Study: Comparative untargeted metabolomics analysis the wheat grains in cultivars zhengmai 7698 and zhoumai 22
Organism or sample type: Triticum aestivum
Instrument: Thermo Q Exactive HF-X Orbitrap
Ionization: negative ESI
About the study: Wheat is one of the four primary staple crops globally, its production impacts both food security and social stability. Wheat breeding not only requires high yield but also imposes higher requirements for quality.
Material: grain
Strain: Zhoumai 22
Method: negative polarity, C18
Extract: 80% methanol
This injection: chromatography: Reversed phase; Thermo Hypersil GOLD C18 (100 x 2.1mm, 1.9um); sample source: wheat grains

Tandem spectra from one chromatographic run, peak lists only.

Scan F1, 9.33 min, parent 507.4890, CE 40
M/Z  Abundance
78.958  14
96.968  1
152.995  31
171.005  2
227.033  4
245.043  1
279.233  100

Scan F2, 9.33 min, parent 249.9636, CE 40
M/Z  Abundance
112.984  100
113.988  97
205.163  6
206.165  7
217.258  5

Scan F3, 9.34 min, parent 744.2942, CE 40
M/Z  Abundance
112.986  42
237.879  12
255.237  41
281.249  100
300.989  24
726.183  12

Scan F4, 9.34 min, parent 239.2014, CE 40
M/Z  Abundance
68.080  1
74.990  4
91.021  7
93.001  1
102.956  23
112.986  2
149.010  2
154.993  1
171.007  1
178.994  2
190.995  3
192.150  1
195.141  2
206.999  2
218.990  3
219.009  2
222.978  1
223.028  88
239.202  100

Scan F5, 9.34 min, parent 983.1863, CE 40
M/Z  Abundance
152.996  29
204.190  23
279.236  59
287.920  20
300.989  100
301.025  24
318.343  20
367.000  20
393.671  18
507.273  90
837.252  19

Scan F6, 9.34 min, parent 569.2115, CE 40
M/Z  Abundance
50.961  7
57.888  7
78.958  40
152.995  100
160.978  9
220.985  16
300.983  70
356.070  7
365.239  7
433.236  34
455.219  11
501.234  21

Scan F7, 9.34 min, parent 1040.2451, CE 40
M/Z  Abundance
101.059  10
136.162  10
177.900  12
179.145  10
300.984  100
619.419  13
651.605  12
710.902  29

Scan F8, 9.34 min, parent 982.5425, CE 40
M/Z  Abundance
98.869  17
122.047  21
154.083  19
279.237  69
300.979  95
301.022  37
507.274  100
543.432  20
710.703  27
885.986  21

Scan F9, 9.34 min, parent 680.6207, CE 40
M/Z  Abundance
89.955  11
96.961  13
154.948  11
221.756  20
258.307  12
270.702  11
300.999  42
337.351  30
365.344  13
680.621  100

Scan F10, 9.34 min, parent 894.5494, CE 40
M/Z  Abundance
98.986  10
112.985  13
184.152  10
214.108  100
214.135  69
216.033  10
300.978  40
364.116  11
409.921  11
702.240  12
730.853  12

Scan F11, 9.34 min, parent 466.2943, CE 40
M/Z  Abundance
69.100  2
78.958  11
99.932  2
152.996  3
210.055  9
214.076  5
214.114  13
214.154  3
214.183  3
241.216  12
248.261  2
255.204  3
255.233  100
300.985  10
381.162  2
446.009  3
466.301  52

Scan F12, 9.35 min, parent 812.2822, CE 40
M/Z  Abundance
111.975  26
112.985  45
119.017  22
199.777  24
211.219  28
280.297  29
300.976  100
504.604  27
697.530  26

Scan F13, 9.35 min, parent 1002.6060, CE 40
M/Z  Abundance
78.958  13
80.919  8
111.049  8
151.873  8
152.996  12
214.838  100
244.077  8
279.233  67
280.240  13
281.250  15
301.006  19
447.205  9
507.280  32
672.472  8

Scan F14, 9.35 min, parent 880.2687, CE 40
M/Z  Abundance
115.846  25
211.862  25
221.761  31
285.343  27
300.976  100
301.031  47
494.793  25
498.708  24
536.139  25
554.315  32
599.785  25
709.795  25
721.043  26

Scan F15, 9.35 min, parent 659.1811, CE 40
M/Z  Abundance
66.917  6
74.007  5
78.958  15
152.995  38
213.888  13
213.913  100
253.853  6
279.238  8
281.911  6
301.005  17
418.854  6
591.200  10

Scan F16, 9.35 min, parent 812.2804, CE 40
M/Z  Abundance
112.985  24
300.988  100
335.784  19
336.093  19
357.257  21
751.432  18

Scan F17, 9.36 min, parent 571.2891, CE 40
M/Z  Abundance
78.958  33
96.969  5
152.995  73
158.801  3
213.756  4
213.788  6
213.814  12
213.838  25
213.858  23
213.877  6
223.003  8
241.012  19
255.233  52
300.966  7
301.008  14
315.053  10
429.672  4
571.289  100

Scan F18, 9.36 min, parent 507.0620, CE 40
M/Z  Abundance
78.958  22
96.969  2
152.995  36
171.008  2
227.013  1
227.035  4
234.015  1
279.200  4
279.233  100
300.968  2
301.010  3

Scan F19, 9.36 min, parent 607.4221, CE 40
M/Z  Abundance
132.893  9
207.937  9
215.151  100
250.216  9
301.005  21
540.181  11

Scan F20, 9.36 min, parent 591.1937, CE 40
M/Z  Abundance
78.958  41
96.970  5
112.985  19
114.990  3
152.995  100
174.977  12
180.923  4
180.973  2
186.939  9
192.990  5
220.983  26
242.969  5
248.963  4
250.967  3
260.979  7
279.233  11
288.973  2
300.998  11
310.951  13
316.953  2
318.955  3
328.967  7
329.003  2
347.221  10
455.218  18
499.505  2
523.211  4
545.199  6

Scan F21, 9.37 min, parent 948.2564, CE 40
M/Z  Abundance
75.020  11
112.986  15
149.076  13
213.781  13
213.814  28
213.833  82
213.854  90
213.873  27
213.904  19
300.993  100
456.875  15
458.684  14
854.881  15

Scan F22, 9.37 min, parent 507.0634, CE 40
M/Z  Abundance
78.958  16
96.969  2
152.995  33
171.007  2
227.033  5
245.046  1
279.184  3
279.201  3
279.233  100
300.996  7
365.309  1

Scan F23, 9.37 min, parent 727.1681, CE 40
M/Z  Abundance
152.997  38
221.745  48
300.992  100
459.014  26

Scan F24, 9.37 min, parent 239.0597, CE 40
M/Z  Abundance
59.013  3
73.107  1
74.990  6
91.021  6
102.956  35
112.986  2
135.008  1
140.996  2
149.011  3
178.994  2
190.994  3
195.141  2
199.002  2
206.997  1
211.799  1
213.775  22
218.968  1
218.990  3
219.010  2
221.192  2
222.993  3
223.028  100

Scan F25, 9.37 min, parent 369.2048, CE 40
M/Z  Abundance
59.013  6
78.958  8
100.929  4
136.932  5
146.961  5
164.928  19
174.956  11
218.756  4
232.918  5
244.988  6
257.230  12
260.085  4
297.983  4
300.998  23
301.217  100
308.998  4
328.989  5
348.997  4
369.210  70

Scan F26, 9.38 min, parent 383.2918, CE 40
M/Z  Abundance
65.066  4
94.996  4
109.066  5
110.975  48
150.954  11
178.950  12
178.964  21
182.154  5
225.226  7
238.997  4
254.251  7
259.002  5
261.870  5
282.249  18
290.253  5
300.988  19
322.996  7
338.273  10
342.991  5
383.292  100

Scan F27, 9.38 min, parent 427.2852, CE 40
M/Z  Abundance
69.079  8
86.986  28
107.050  14
109.065  54
112.985  100
154.963  8
154.975  32
180.974  9
201.948  8
205.942  7
221.746  17
222.960  61
275.240  9
290.952  31
300.997  13
351.028  8
355.306  17
383.294  39
427.288  71

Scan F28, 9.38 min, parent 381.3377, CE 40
M/Z  Abundance
96.959  3
115.982  1
146.961  3
152.995  2
174.955  4
176.960  4
300.979  11
301.021  3
313.267  2
335.291  1
335.332  36
340.985  4
361.001  2
381.338  100

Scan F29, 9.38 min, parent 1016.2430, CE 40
M/Z  Abundance
74.897  15
301.004  100
694.749  19
710.157  32
963.286  18

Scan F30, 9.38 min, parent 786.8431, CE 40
M/Z  Abundance
79.073  7
113.916  8
215.031  100
290.153  9
300.977  18
301.014  14
303.281  8
525.956  7
